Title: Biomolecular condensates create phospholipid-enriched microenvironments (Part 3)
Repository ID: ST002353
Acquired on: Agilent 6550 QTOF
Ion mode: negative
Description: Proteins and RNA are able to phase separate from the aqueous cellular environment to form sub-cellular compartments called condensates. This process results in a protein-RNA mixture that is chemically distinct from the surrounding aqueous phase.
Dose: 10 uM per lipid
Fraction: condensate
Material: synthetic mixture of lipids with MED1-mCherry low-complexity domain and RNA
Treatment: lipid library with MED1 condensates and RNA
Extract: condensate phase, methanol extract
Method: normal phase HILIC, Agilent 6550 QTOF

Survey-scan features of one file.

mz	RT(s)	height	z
327.032	503	1.6e4	-
341.007	503	1.6e4	-
217.071	503	1.4e4	-
359.005	503	1.4e4	-
181.026	503	1.2e4	-
281.019	503	1.2e4	-
375.015	503	1.1e4	-
435.082	503	1.1e4	-
172.025	504	3.7e4	-
204.052	504	3.4e4	-
146.045	504	2.6e4	-
289.958	504	2.4e4	-
168.991	504	2.2e4	-
246.989	504	1.6e4	-
356.019	504	1.3e4	-
202.999	504	1.2e4	-
352.034	504	1.2e4	-
282.030	504	1.0e4	-
334.019	504	1.0e4	-
268.014	504	9.2e3	-
161.045	505	1.7e4	-
39.004	505	1.6e4	-
326.993	505	1.6e4	-
306.963	505	1.5e4	-
411.022	505	1.5e4	-
403.012	505	1.1e4	-
409.005	505	1.1e4	-
361.019	505	8.9e3	-
323.021	506	3.8e4	2
449.018	506	2.6e4	1
253.002	506	2.5e4	-
278.936	506	1.9e4	-
1024.643	506	1.4e4	-
186.041	506	1.3e4	-
275.010	506	1.2e4	-
290.011	506	1.1e4	-
236.000	506	9.8e3	-
273.010	506	9.7e3	-
431.017	506	9.5e3	-
299.011	506	9.2e3	-
537.017	506	8.8e3	-
350.015	506	8.3e3	-
513.020	506	8.0e3	-
567.018	506	7.9e3	-
421.016	506	7.7e3	-
296.017	506	7.6e3	-
332.022	506	7.3e3	-
595.024	506	7.1e3	-
617.038	506	7.0e3	-
599.022	506	6.9e3	-
288.004	507	5.5e4	-
467.026	507	3.2e4	1
234.996	507	1.9e4	-
878.600	507	1.9e4	2
226.995	507	1.9e4	-
324.022	507	1.2e4	-
207.006	507	1.1e4	-
294.983	507	1.1e4	-
212.979	507	1.1e4	-
355.015	507	1.1e4	-
131.945	507	9.7e3	-
297.008	507	9.2e3	-
485.014	507	8.8e3	-
507.018	507	8.6e3	-
557.020	507	8.4e3	-
525.017	507	8.4e3	-
433.025	507	8.4e3	-
365.013	507	8.0e3	-
573.014	507	7.8e3	-
439.018	507	7.8e3	-
270.008	507	7.7e3	-
182.995	508	1.8e4	-
371.040	508	1.4e4	-
317.020	508	1.3e4	-
358.020	508	1.1e4	-
385.009	508	1.0e4	-
206.017	508	9.3e3	-
455.176	508	9.1e3	-
401.022	508	8.6e3	-
519.018	508	8.4e3	-
378.018	508	8.3e3	-
437.014	508	7.9e3	-
551.021	508	7.9e3	-
359.048	508	7.8e3	-
395.009	508	7.8e3	-
535.013	508	7.6e3	-
471.010	508	7.3e3	-
589.021	508	7.2e3	-
497.019	508	7.2e3	-
207.051	509	3.0e4	-
276.996	509	1.7e4	-
274.022	509	1.7e4	-
253.914	509	1.6e4	-
480.309	509	1.6e4	-
508.045	509	1.1e4	-
345.042	509	1.0e4	-
441.008	509	1.0e4	-
393.029	509	1.0e4	-
493.012	509	9.0e3	-
405.016	509	9.0e3	-
